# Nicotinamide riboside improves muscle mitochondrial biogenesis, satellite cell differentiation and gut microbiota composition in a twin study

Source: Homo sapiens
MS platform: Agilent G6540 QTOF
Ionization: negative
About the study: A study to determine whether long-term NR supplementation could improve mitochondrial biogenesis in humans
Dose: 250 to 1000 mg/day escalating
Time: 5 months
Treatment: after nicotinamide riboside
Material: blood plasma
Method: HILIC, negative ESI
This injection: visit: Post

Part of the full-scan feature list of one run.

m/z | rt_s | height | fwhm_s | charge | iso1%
360.997 | 81 | 1.3e3 | 8 | - | -
462.995 | 81 | 1.2e3 | 12 | - | -
338.997 | 81 | 1.2e3 | 4 | - | -
769.002 | 81 | 1.1e3 | 24 | - | -
298.998 | 81 | 1.1e3 | 5 | - | -
625.001 | 81 | 1.1e3 | 21 | - | -
775.004 | 81 | 1.1e3 | 82 | - | -
540.997 | 81 | 1.6e3 | 8 | - | -
423.002 | 81 | 1.5e3 | 11 | - | -
336.993 | 81 | 1.5e3 | 27 | - | -
366.992 | 81 | 1.5e3 | 7 | - | -
526.998 | 81 | 1.4e3 | 15 | - | -
426.991 | 81 | 1.3e3 | 10 | - | -
651.003 | 81 | 1.2e3 | 11 | - | -
566.993 | 81 | 1.2e3 | 7 | - | -
260.994 | 81 | 9.6e2 | 5 | - | -
618.999 | 82 | 1.5e3 | 35 | - | -
352.998 | 82 | 1.2e3 | 4 | - | -
284.995 | 82 | 1.1e3 | 7 | - | -
596.999 | 82 | 1.4e3 | 10 | - | -
450.990 | 82 | 1.4e3 | 4 | - | -
424.996 | 82 | 1.3e3 | 14 | - | -
556.996 | 82 | 1.3e3 | 43 | - | -
532.298 | 82 | 1.2e3 | 7 | - | -
1103.651 | 82 | 1.1e3 | 4 | 1 | 61
697.000 | 83 | 1.4e3 | 40 | - | -
372.998 | 83 | 1.4e3 | 18 | - | -
367.000 | 83 | 1.3e3 | 8 | - | -
304.995 | 83 | 1.2e3 | 15 | - | -
119.036 | 83 | 1.1e3 | 6 | - | -
360.989 | 83 | 9.8e2 | 5 | - | -
799.001 | 83 | 9.8e2 | 17 | - | -
534.995 | 84 | 1.4e3 | 13 | - | -
664.998 | 84 | 1.4e3 | 25 | - | -
304.989 | 84 | 1.3e3 | 9 | - | -
547.001 | 84 | 1.3e3 | 5 | - | -
609.320 | 84 | 1.3e3 | 7 | - | -
282.995 | 84 | 1.2e3 | 4 | - | -
484.993 | 84 | 1.1e3 | 3 | - | -
449.254 | 84 | 1.1e3 | 4 | - | -
554.999 | 84 | 1.4e3 | 34 | - | -
517.000 | 84 | 1.4e3 | 4 | - | -
853.011 | 84 | 1.1e3 | 21 | - | -
669.008 | 85 | 1.5e3 | 15 | - | -
426.999 | 85 | 1.4e3 | 6 | - | -
280.989 | 85 | 1.3e3 | 16 | - | -
455.001 | 85 | 1.3e3 | 4 | - | -
278.990 | 85 | 1.2e3 | 23 | - | -
707.001 | 85 | 1.1e3 | 42 | - | -
364.995 | 85 | 1.3e3 | 10 | - | -
288.995 | 85 | 1.2e3 | 6 | - | -
809.004 | 85 | 1.1e3 | 16 | - | -
699.004 | 85 | 1.0e3 | 8 | - | -
432.993 | 86 | 1.6e3 | 16 | - | -
386.993 | 86 | 1.5e3 | 29 | - | -
344.991 | 86 | 1.5e3 | 4 | - | -
362.994 | 86 | 1.4e3 | 6 | - | -
485.000 | 86 | 1.4e3 | 3 | - | -
531.000 | 86 | 1.4e3 | 18 | - | -
384.995 | 86 | 1.3e3 | 20 | - | -
581.004 | 86 | 1.3e3 | 7 | - | -
444.991 | 86 | 1.3e3 | 28 | - | -
811.007 | 86 | 1.1e3 | 33 | - | -
410.996 | 86 | 1.0e3 | 9 | - | -
1025.010 | 86 | 9.6e2 | 30 | - | -
268.987 | 87 | 1.6e3 | 37 | - | -
580.997 | 87 | 1.5e3 | 49 | - | -
468.995 | 87 | 1.4e3 | 12 | - | -
426.991 | 87 | 1.3e3 | 6 | - | -
462.999 | 87 | 1.3e3 | 9 | - | -
298.997 | 87 | 1.1e3 | 13 | - | -
625.006 | 87 | 1.1e3 | 4 | - | -
785.001 | 87 | 1.1e3 | 26 | - | -
378.994 | 87 | 1.1e3 | 10 | - | -
252.993 | 87 | 1.0e3 | 4 | - | -
591.000 | 87 | 9.9e2 | 13 | - | -
454.997 | 87 | 1.4e3 | 20 | - | -
258.996 | 87 | 1.4e3 | 9 | - | -
338.996 | 87 | 1.4e3 | 8 | - | -
585.001 | 87 | 1.3e3 | 12 | - | -
494.996 | 87 | 1.2e3 | 43 | - | -
546.994 | 87 | 1.2e3 | 7 | - | -
703.004 | 87 | 1.2e3 | 5 | - | -
366.992 | 87 | 1.1e3 | 6 | - | -
610.999 | 87 | 1.0e3 | 13 | - | -
596.993 | 88 | 1.2e3 | 4 | - | -
488.989 | 88 | 1.2e3 | 6 | - | -
663.000 | 88 | 1.2e3 | 45 | - | -
518.992 | 88 | 1.2e3 | 7 | - | -
817.008 | 88 | 1.1e3 | 13 | - | -
354.998 | 89 | 1.5e3 | 4 | - | -
460.994 | 89 | 1.5e3 | 39 | - | -
274.994 | 89 | 1.4e3 | 26 | - | -
540.991 | 89 | 1.4e3 | 39 | - | -
228.992 | 89 | 1.4e3 | 17 | - | -
641.003 | 89 | 1.4e3 | 17 | - | -
644.999 | 89 | 1.3e3 | 13 | - | -
470.996 | 89 | 1.3e3 | 25 | - | -
587.000 | 89 | 1.3e3 | 29 | - | -
362.989 | 89 | 1.3e3 | 5 | - | -
360.995 | 89 | 1.0e3 | 5 | - | -
743.007 | 89 | 1.0e3 | 13 | - | -
891.005 | 89 | 1.0e3 | 57 | - | -
310.992 | 89 | 9.8e2 | 19 | - | -
450.995 | 89 | 1.4e3 | 17 | - | -
522.993 | 89 | 1.3e3 | 9 | - | -
564.999 | 89 | 1.3e3 | 18 | - | -
692.999 | 89 | 1.2e3 | 39 | - | -
719.004 | 89 | 1.2e3 | 47 | - | -
284.994 | 89 | 1.2e3 | 4 | - | -
328.992 | 89 | 1.0e3 | 9 | - | -
436.995 | 90 | 1.6e3 | 37 | - | -
484.995 | 90 | 1.5e3 | 42 | - | -
498.997 | 90 | 1.5e3 | 38 | - | -
256.990 | 90 | 1.4e3 | 19 | - | -
396.996 | 90 | 1.4e3 | 14 | - | -
332.995 | 90 | 1.2e3 | 7 | - | -
720.999 | 90 | 1.1e3 | 28 | - | -
710.998 | 90 | 1.0e3 | 24 | - | -
548.218 | 90 | 1.0e3 | 3 | - | -
416.996 | 90 | 1.5e3 | 28 | - | -
306.995 | 90 | 1.5e3 | 46 | - | -
296.685 | 90 | 1.4e3 | 2 | - | -
695.001 | 90 | 1.3e3 | 42 | - | -
668.998 | 90 | 1.3e3 | 7 | - | -
80.917 | 90 | 1.2e3 | 3 | - | -
294.688 | 90 | 1.0e3 | 2 | - | -
434.997 | 91 | 1.5e3 | 48 | - | -
514.994 | 91 | 1.5e3 | 6 | - | -
182.825 | 91 | 1.4e3 | 2 | - | -
348.993 | 91 | 1.3e3 | 24 | - | -
713.002 | 91 | 1.1e3 | 39 | - | -
222.765 | 91 | 1.1e3 | 5 | - | -
753.000 | 91 | 1.1e3 | 35 | - | -
798.996 | 91 | 1.1e3 | 6 | - | -
791.001 | 91 | 1.0e3 | 26 | - | -
582.995 | 92 | 1.3e3 | 13 | - | -
782.990 | 92 | 1.3e3 | 4 | - | -
803.004 | 92 | 1.2e3 | 50 | - | -
679.002 | 92 | 1.1e3 | 15 | - | -
747.005 | 92 | 1.0e3 | 14 | - | -
951.019 | 92 | 9.7e2 | 5 | - | -
576.996 | 92 | 1.2e3 | 18 | - | -
342.988 | 92 | 1.2e3 | 13 | - | -
859.004 | 92 | 1.1e3 | 12 | - | -
693.009 | 92 | 1.0e3 | 7 | - | -
338.993 | 93 | 1.5e3 | 33 | - | -
584.994 | 93 | 1.3e3 | 7 | - | -
442.994 | 93 | 1.3e3 | 43 | - | -
531.002 | 93 | 1.3e3 | 12 | - | -
492.990 | 93 | 1.3e3 | 7 | - | -
698.997 | 93 | 1.2e3 | 20 | - | -
731.001 | 93 | 1.1e3 | 32 | - | -
813.003 | 93 | 1.0e3 | 23 | - | -
860.997 | 93 | 1.0e3 | 7 | - | -
410.999 | 93 | 1.3e3 | 7 | - | -
354.990 | 93 | 1.3e3 | 5 | - | -
675.001 | 93 | 1.3e3 | 76 | - | -
717.001 | 93 | 1.1e3 | 97 | - | -
474.991 | 93 | 1.0e3 | 10 | - | -
638.991 | 93 | 1.0e3 | 4 | - | -
536.999 | 94 | 1.3e3 | 28 | - | -
595.001 | 94 | 1.2e3 | 19 | - | -
547.000 | 95 | 1.3e3 | 17 | - | -
416.992 | 95 | 1.3e3 | 4 | - | -
426.987 | 95 | 1.2e3 | 9 | - | -
502.994 | 95 | 1.2e3 | 9 | - | -
316.990 | 96 | 1.2e3 | 10 | - | -
224.997 | 96 | 1.0e3 | 15 | - | -
468.990 | 96 | 1.4e3 | 9 | - | -
729.001 | 96 | 1.3e3 | 82 | - | -
590.995 | 96 | 1.2e3 | 26 | - | -
574.997 | 96 | 1.2e3 | 13 | - | -
709.002 | 96 | 1.2e3 | 74 | - | -
625.001 | 96 | 1.1e3 | 15 | - | -
364.997 | 96 | 1.1e3 | 6 | - | -
714.994 | 96 | 1.0e3 | 2 | - | -
394.984 | 96 | 9.8e2 | 6 | - | -
767.003 | 96 | 9.7e2 | 56 | - | -
613.002 | 97 | 1.4e3 | 55 | - | -
274.991 | 97 | 1.2e3 | 6 | - | -
422.996 | 98 | 1.5e3 | 39 | - | -
370.994 | 98 | 1.3e3 | 17 | - | -
298.995 | 98 | 1.0e3 | 12 | - | -
743.007 | 98 | 9.8e2 | 5 | - | -
418.997 | 98 | 1.5e3 | 4 | - | -
614.998 | 98 | 1.5e3 | 7 | - | -
584.997 | 98 | 1.3e3 | 32 | - | -
492.996 | 98 | 1.2e3 | 40 | - | -
608.997 | 98 | 1.2e3 | 51 | - | -
534.996 | 98 | 1.2e3 | 18 | - | -
254.991 | 98 | 9.8e2 | 12 | - | -
514.998 | 99 | 1.5e3 | 34 | - | -
336.989 | 99 | 1.3e3 | 4 | - | -
677.001 | 99 | 1.2e3 | 21 | - | -
815.005 | 99 | 1.1e3 | 24 | - | -
775.012 | 99 | 9.6e2 | 18 | - | -
396.993 | 100 | 1.3e3 | 18 | - | -
366.997 | 100 | 1.1e3 | 11 | - | -
689.002 | 100 | 1.1e3 | 10 | - | -
